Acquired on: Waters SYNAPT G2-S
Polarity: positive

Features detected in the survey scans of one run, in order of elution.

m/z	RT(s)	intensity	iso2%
606.364	246	1.7e3	-
749.523	246	1.6e3	-
379.192	246	1.5e3	-
332.713	246	1.5e3	-
1099.234	246	1.4e3	-
719.520	246	1.3e3	-
304.260	246	1.2e3	-
449.176	246	1.2e3	-
304.972	246	1.1e3	-
217.105	247	3.6e3	-
493.310	247	2.0e3	-
415.251	247	2.0e3	-
705.498	247	1.9e3	-
506.322	247	1.8e3	-
458.273	247	1.5e3	-
304.548	247	1.4e3	-
558.420	247	1.3e3	-
936.562	247	1.1e3	-
717.509	247	1.1e3	-
283.263	247	1.1e3	-
139.051	247	1.1e3	-
306.160	247	9.7e2	-
332.828	247	9.5e2	-
359.239	248	6.4e3	-
304.422	248	3.0e3	-
832.239	248	2.7e3	-
196.053	248	2.4e3	-
304.345	248	1.7e3	-
717.363	248	1.7e3	-
489.316	248	1.6e3	-
652.408	248	1.6e3	-
663.457	248	1.4e3	-
691.487	248	1.4e3	-
481.259	248	1.4e3	-
322.134	248	1.3e3	-
304.443	248	1.2e3	-
620.434	248	1.2e3	-
372.345	248	9.4e2	-
628.880	248	8.5e2	-
437.312	249	3.0e3	-
362.305	249	1.9e3	-
304.710	249	1.7e3	-
304.537	249	1.6e3	-
467.187	249	1.5e3	-
731.527	249	1.5e3	-
304.581	249	1.5e3	-
332.477	249	1.5e3	-
304.888	249	1.3e3	-
367.154	249	1.2e3	-
347.313	250	4.1e3	-
395.168	250	2.2e3	-
554.317	250	2.2e3	-
687.200	250	2.1e3	-
219.175	250	1.9e3	-
318.315	250	1.9e3	-
466.264	250	1.8e3	-
547.331	250	1.5e3	-
479.276	250	1.5e3	-
304.612	250	1.4e3	-
695.426	250	1.4e3	-
677.460	250	1.2e3	-
577.371	250	1.1e3	-
362.207	250	9.8e2	-
499.105	251	2.9e3	-
410.186	251	1.6e3	-
760.462	251	1.6e3	-
1014.671	251	1.5e3	-
269.185	251	1.3e3	-
489.360	251	1.3e3	-
486.360	251	1.2e3	-
332.624	251	1.2e3	-
338.244	251	1.1e3	-
604.352	251	1.0e3	-
734.137	252	5.5e3	-
1097.232	252	4.5e3	-
382.254	252	4.4e3	-
349.329	252	4.1e3	-
555.297	252	2.9e3	-
304.558	252	2.3e3	-
300.326	252	2.3e3	-
349.183	252	2.1e3	-
304.483	252	1.9e3	-
713.333	252	1.7e3	-
586.357	252	1.3e3	-
605.287	252	1.3e3	-
705.488	252	9.8e2	-
413.263	252	9.7e2	-
429.239	253	3.0e3	-
304.275	253	2.8e3	-
694.419	253	2.2e3	-
561.258	253	1.8e3	-
353.219	253	1.5e3	-
643.356	253	1.4e3	-
498.243	253	1.3e3	-
465.345	253	1.1e3	-
674.501	253	1.1e3	-
705.515	253	9.6e2	-
278.107	253	9.1e2	-
409.281	254	8.7e3	-
511.265	254	4.3e3	-
